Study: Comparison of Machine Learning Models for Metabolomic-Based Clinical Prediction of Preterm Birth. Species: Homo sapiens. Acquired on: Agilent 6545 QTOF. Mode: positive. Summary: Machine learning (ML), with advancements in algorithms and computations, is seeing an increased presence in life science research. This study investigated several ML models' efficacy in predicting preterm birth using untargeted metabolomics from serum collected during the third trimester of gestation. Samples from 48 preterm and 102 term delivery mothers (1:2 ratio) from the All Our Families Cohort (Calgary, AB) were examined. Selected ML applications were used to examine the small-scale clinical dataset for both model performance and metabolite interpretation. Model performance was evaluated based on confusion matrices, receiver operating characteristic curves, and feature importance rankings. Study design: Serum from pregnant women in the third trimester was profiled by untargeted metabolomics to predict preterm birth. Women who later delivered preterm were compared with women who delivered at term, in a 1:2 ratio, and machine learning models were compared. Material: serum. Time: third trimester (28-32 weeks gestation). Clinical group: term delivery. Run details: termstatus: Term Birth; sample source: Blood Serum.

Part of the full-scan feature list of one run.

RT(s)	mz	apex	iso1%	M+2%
88	146.974	3.9e2	-	-
88	191.972	9.6e2	-	-
89	94.504	1.8e3	-	-
89	178.010	4.6e2	-	-
89	269.054	2.0e3	-	-
89	90.948	1.7e3	-	-
89	86.060	6.9e2	-	-
89	83.020	5.0e2	-	-
90	85.498	7.1e2	-	-
90	286.044	6.0e2	-	-
90	213.110	4.0e2	-	-
90	98.984	4.3e2	-	-
90	131.929	4.1e2	-	-
90	77.513	7.0e2	-	-
91	182.985	1.1e3	-	-
91	104.039	3.6e2	-	-
91	138.053	1.8e3	-	-
91	107.951	7.4e2	-	-
91	108.531	4.8e2	-	-
91	161.029	4.2e2	-	-
91	134.118	4.1e2	-	-
91	129.958	4.0e2	-	-
91	78.529	3.9e2	-	-
91	109.045	3.3e2	-	-
91	170.012	3.4e2	-	-
91	115.964	4.1e2	-	-
92	75.010	1.7e3	-	-
92	128.070	1.3e3	-	-
92	90.091	3.7e2	-	-
92	100.998	3.3e2	-	-
92	98.060	6.0e2	-	-
92	105.935	5.6e2	-	-
93	109.075	7.1e2	-	-
93	139.963	3.6e2	-	-
93	72.937	1.2e3	-	-
94	137.019	7.0e2	-	-
94	155.030	4.9e2	-	-
94	223.048	4.1e2	-	-
94	129.053	3.3e2	-	-
94	193.997	1.3e3	-	-
95	202.180	1.4e3	-	-
95	87.019	5.7e2	-	-
95	280.091	3.5e2	-	-
95	198.989	6.6e2	-	-
96	204.123	4.5e2	-	-
96	150.052	1.4e3	-	-
96	100.076	3.5e2	-	-
97	181.025	4.1e2	-	-
97	163.018	3.4e2	-	-
97	237.035	7.6e2	-	-
98	162.036	8.6e2	-	-
98	198.148	5.8e2	-	-
98	175.060	1.4e3	-	-
98	131.929	3.5e2	-	-
98	118.028	3.3e2	-	-
98	116.013	5.3e2	-	-
99	149.018	1.3e3	-	-
99	203.138	5.5e2	-	-
99	943.988	4.5e2	-	-
99	146.118	4.1e2	-	-
99	261.094	3.6e2	-	-
99	136.526	4.1e2	-	-
99	275.109	4.3e2	-	-
100	168.063	1.9e3	-	-
100	175.108	5.2e2	-	-
100	323.064	4.1e2	-	-
100	88.075	6.7e2	-	-
100	100.998	3.6e2	-	-
100	165.063	4.8e2	-	-
100	214.076	4.2e2	-	-
100	152.069	3.6e2	-	-
102	179.079	5.2e2	-	-
102	96.044	3.7e2	-	-
103	189.052	4.5e2	-	-
103	102.001	4.4e2	-	-
103	168.123	4.0e2	-	-
103	107.541	3.6e2	-	-
104	97.969	4.7e2	-	-
104	133.051	5.5e2	-	-
104	151.096	1.5e3	-	-
105	115.075	5.6e2	-	-
105	190.107	4.7e2	-	-
105	111.968	4.5e2	-	-
105	219.053	3.8e2	-	-
105	95.025	1.5e3	-	-
105	293.147	8.1e2	-	-
106	217.037	4.0e2	-	-
106	69.515	7.7e2	-	-
106	210.988	3.5e2	-	-
106	201.073	9.6e2	-	-
106	124.990	8.8e2	-	-
106	109.023	6.0e2	-	-
106	303.036	4.4e2	-	-
106	56.964	4.1e2	-	-
106	97.991	4.0e2	-	-
106	104.026	3.4e2	-	-
107	189.007	1.2e3	-	-
107	153.065	9.2e2	-	-
107	189.123	7.4e2	-	-
107	143.001	7.0e2	-	-
107	269.185	6.5e2	-	-
108	169.058	9.6e2	-	-
108	223.105	1.8e3	-	-
108	90.028	5.6e2	-	-
108	155.030	3.8e2	-	-
108	82.022	3.7e2	-	-
108	199.058	3.6e2	-	-
108	255.084	1.1e3	-	-
109	63.003	3.5e2	-	-
109	89.940	5.0e2	-	-
110	196.095	1.8e3	-	-
110	210.074	9.2e2	-	-
110	259.078	6.4e2	-	-
111	187.057	9.3e2	-	-
111	152.068	8.8e2	-	-
111	235.035	1.5e3	-	-
111	125.068	6.7e2	-	-
111	147.052	5.5e2	-	-
112	63.003	3.4e2	-	-
112	157.047	9.8e2	-	-
112	103.086	5.9e2	-	-
112	90.091	7.3e2	-	-
112	239.077	5.0e2	-	-
112	99.034	4.8e2	-	-
113	116.016	7.0e2	-	-
114	171.020	1.6e3	-	-
115	246.103	1.6e3	-	-
115	321.141	5.7e2	-	-
115	273.094	5.9e2	-	-
115	91.006	3.8e2	-	-
115	159.076	4.6e2	-	-
116	116.070	4.7e2	-	-
116	181.058	1.0e3	-	-
116	138.053	3.6e2	-	-
116	253.118	5.7e2	-	-
117	182.079	6.7e2	-	-
117	217.038	4.9e2	-	-
117	143.001	3.4e2	-	-
117	204.123	1.7e3	-	-
117	242.010	3.5e2	-	-
117	141.072	1.0e3	-	-
117	277.059	7.1e2	-	-
117	185.012	6.9e2	-	-
117	166.039	4.5e2	-	-
117	114.025	3.8e2	-	-
118	139.034	2.0e3	-	-
118	100.076	8.8e2	-	-
118	124.991	4.4e2	-	-
118	231.017	6.2e2	-	-
119	201.073	7.0e2	-	-
119	183.063	7.4e2	-	-
120	289.125	5.0e2	-	-
121	122.096	6.6e2	-	-
121	155.069	4.1e2	-	-
121	139.962	3.7e2	-	-
121	234.133	5.6e2	-	-
121	262.128	5.3e2	-	-
121	88.952	3.5e2	-	-
122	63.003	4.3e2	-	-
122	159.065	3.9e2	-	-
123	144.048	1.4e3	-	-
124	170.154	8.7e2	-	-
124	242.099	5.7e2	-	-
125	90.028	3.9e2	-	-
126	152.068	4.3e2	-	-
126	88.075	5.9e2	-	-
126	56.964	3.7e2	-	-
126	215.089	7.1e2	-	-
127	127.073	8.5e2	-	-
127	189.043	1.7e3	-	-
127	118.046	4.3e2	-	-
127	112.529	3.4e2	-	-
127	124.076	3.4e2	-	-
128	156.063	4.4e2	-	-
128	78.997	1.5e3	-	-
128	227.052	6.9e2	-	-
129	123.092	3.6e2	-	-
129	90.976	4.8e2	-	-
129	156.027	4.7e2	-	-
129	192.082	3.9e2	-	-
129	187.999	3.5e2	-	-
130	119.960	4.5e2	-	-
130	163.034	5.9e2	-	-
131	243.083	4.8e2	-	-
131	210.074	4.6e2	-	-
131	101.060	7.4e2	-	-
131	82.021	4.9e2	-	-
131	98.984	3.9e2	-	-
131	176.068	4.3e2	-	-
131	90.028	3.7e2	-	-
132	240.084	6.2e2	-	-
132	320.095	6.2e2	-	-
132	168.065	4.2e2	-	-
132	267.134	4.0e2	-	-
132	232.088	3.7e2	-	-
132	137.060	3.4e2	-	-
132	186.074	5.5e2	-	-
132	166.048	4.3e2	-	-
133	132.053	4.8e2	-	-
133	201.073	4.1e2	-	-
133	173.012	3.7e2	-	-
133	247.049	7.6e2	-	-
133	275.109	5.8e2	-	-
134	124.028	1.1e3	-	-
134	155.001	1.1e3	-	-
134	216.196	4.1e2	-	-
134	98.518	1.3e3	-	-
134	99.044	1.2e3	-	-
135	228.067	6.4e2	-	-
135	157.047	1.9e3	-	-
135	139.036	1.0e3	-	-
135	204.123	5.6e2	-	-
136	193.045	3.4e2	-	-
136	113.060	3.9e2	-	-
136	98.059	3.8e2	-	-
137	247.128	1.6e3	-	-
137	100.076	3.6e2	-	-
137	203.089	3.3e2	-	-
138	334.173	3.4e2	-	-
139	217.099	3.3e2	-	-
139	246.103	2.1e3	-	-
140	305.085	5.2e2	-	-
140	237.112	4.6e2	-	-
141	156.064	7.0e2	-	-
142	155.068	5.8e2	-	-
142	149.020	3.8e2	-	-
143	194.117	4.8e2	-	-
143	183.063	4.2e2	-	-
144	239.138	3.9e2	-	-
144	164.032	7.0e2	-	-
144	87.019	3.3e2	-	-
144	228.969	4.4e2	-	-
145	275.109	6.1e2	-	-
145	229.104	5.1e2	-	-
145	90.976	3.3e2	-	-
145	279.100	5.6e2	-	-
146	90.008	1.0e3	-	-
146	202.144	6.6e2	-	-
146	164.920	5.8e2	-	-
146	136.075	6.1e2	-	-
147	215.053	7.8e2	-	-
147	224.090	7.5e2	-	-
147	226.104	3.3e2	-	-
147	130.086	1.8e3	-	-
147	111.091	9.4e2	-	-
147	209.092	2.0e3	-	-
147	188.098	7.2e2	-	-
147	163.034	1.5e3	-	-
147	192.065	4.4e2	-	-
148	227.186	1.1e3	-	-
148	201.073	6.1e2	-	-
148	215.089	4.3e2	-	-
148	94.065	3.4e2	-	-
148	234.133	1.7e3	-	-
148	100.998	4.2e2	-	-
148	90.028	3.6e2	-	-
149	243.083	1.2e3	-	-
149	152.068	9.3e2	-	-
149	168.063	7.9e2	-	-
149	225.123	9.5e2	-	-
150	306.150	7.9e2	-	-
151	172.096	7.0e2	-	-
151	169.047	1.4e3	-	-
151	119.072	6.0e2	-	-
152	102.046	1.0e3	-	-
152	105.069	8.2e2	-	-
152	250.038	7.9e2	-	-
152	91.054	2.0e3	-	-
152	280.091	5.5e2	-	-
152	266.010	4.3e2	-	-
152	93.070	1.0e3	-	-
152	191.079	6.5e2	-	-
152	310.127	4.0e2	-	-
153	185.079	1.4e3	-	-
153	77.039	9.1e2	-	-
153	283.165	6.3e2	-	-
153	296.080	5.3e2	-	-
153	161.019	7.4e2	-	-
153	118.065	5.0e2	-	-
153	279.131	4.5e2	-	-
153	132.052	3.6e2	-	-
154	175.107	1.0e3	-	-
154	328.138	8.4e2	-	-
154	273.094	7.2e2	-	-
155	98.059	3.9e2	-	-
155	275.109	3.7e2	-	-
156	100.999	3.4e2	-	-
156	195.061	3.3e2	-	-
156	118.046	1.3e3	-	-
156	221.089	5.3e2	-	-
156	113.059	4.1e2	-	-
156	113.050	8.5e2	-	-
156	124.064	4.1e2	-	-
156	111.968	3.7e2	-	-
157	217.104	4.7e2	-	-
157	83.530	3.6e2	-	-
157	193.044	3.5e2	-	-
157	87.080	1.1e3	-	-
157	229.068	7.3e2	-	-
157	167.067	4.4e2	-	-
158	191.972	3.4e2	-	-
158	205.015	3.3e2	-	-
158	199.058	2.1e3	-	-
158	224.089	1.2e3	-	-
158	137.019	3.7e2	-	-
158	159.065	3.3e2	-	-
159	221.126	5.6e2	-	-
159	187.057	6.0e2	-	-
159	110.542	3.8e2	-	-
159	261.059	3.6e2	-	-
159	90.028	8.0e2	-	-
159	184.028	6.8e2	-	-
160	173.080	6.6e2	-	-
160	240.101	3.8e2	-	-
160	56.964	3.9e2	-	-
160	216.054	3.6e2	-	-
160	158.118	8.8e2	-	-
161	134.118	3.5e2	-	-
161	211.057	4.4e2	-	-
161	90.091	1.8e3	-	-
161	204.123	1.0e3	-	-
161	106.041	5.7e2	-	-
161	129.959	3.6e2	-	-
162	155.068	3.4e2	-	-
162	125.071	1.6e3	-	-
162	133.105	8.1e2	-	-
163	285.178	1.3e3	-	-
163	114.091	9.4e2	-	-
163	326.243	5.2e2	-	-
164	99.003	1.1e3	-	-
164	77.998	3.4e2	-	-
164	170.081	6.2e2	-	-
164	180.101	5.7e2	-	-
165	100.998	5.0e2	-	-
165	215.088	4.9e2	-	-
165	187.094	8.2e2	-	-
165	186.074	7.4e2	-	-
165	104.107	4.3e2	-	-
165	152.069	3.8e2	-	-
166	273.094	3.6e2	-	-
166	120.531	8.3e2	-	-
166	139.075	7.6e2	-	-
166	125.060	4.8e2	-	-
166	146.042	3.2e2	-	-
167	205.044	1.7e3	-	-
167	194.117	4.5e2	-	-
167	56.964	3.7e2	-	-
167	240.122	3.5e2	-	-
167	217.104	5.0e2	-	-
167	295.128	8.8e2	-	-
167	169.084	5.8e2	-	-
167	195.063	4.6e2	-	-
168	334.173	1.2e3	-	-
168	193.095	4.0e2	-	-
168	80.993	8.2e2	-	-
168	137.019	3.9e2	-	-
168	282.094	3.4e2	-	-
168	97.008	8.2e2	-	-
168	269.149	3.6e2	-	-
169	321.141	1.7e3	-	-
169	307.162	8.9e2	-	-
169	299.159	8.3e2	-	-
169	320.156	8.0e2	-	-
169	216.123	6.8e2	-	-
169	108.988	3.6e2	-	-
170	185.042	6.5e2	-	-
170	224.127	4.7e2	-	-
170	205.094	8.9e2	-	-
170	240.084	6.8e2	-	-
170	239.089	4.2e2	-	-
171	185.079	1.4e3	-	-
171	263.079	3.7e2	-	-
171	176.070	3.6e2	-	-
172	245.099	1.8e3	-	-
172	207.088	1.1e3	-	-
172	224.090	9.8e2	-	-
172	221.089	6.0e2	-	-
172	182.079	4.3e2	-	-
172	229.069	2.0e3	-	-
172	147.052	6.8e2	-	-
172	214.917	3.4e2	-	-
172	88.952	3.3e2	-	-
173	171.063	2.0e3	-	-
173	215.089	7.2e2	-	-
173	112.990	4.3e2	-	-
173	437.311	4.2e2	-	-
173	123.092	1.1e3	-	-
173	244.154	1.1e3	-	-
173	217.087	6.0e2	-	-
174	107.966	3.4e2	-	-
174	212.128	5.3e2	-	-
174	342.155	1.3e3	23	-
174	171.582	3.3e2	-	-
175	167.067	1.9e3	-	-
175	211.094	1.9e3	-	-
175	200.071	3.3e2	-	-
175	555.276	3.3e2	-	-
175	229.104	2.2e3	-	-
175	225.073	3.4e2	-	-
175	302.147	1.3e3	-	-
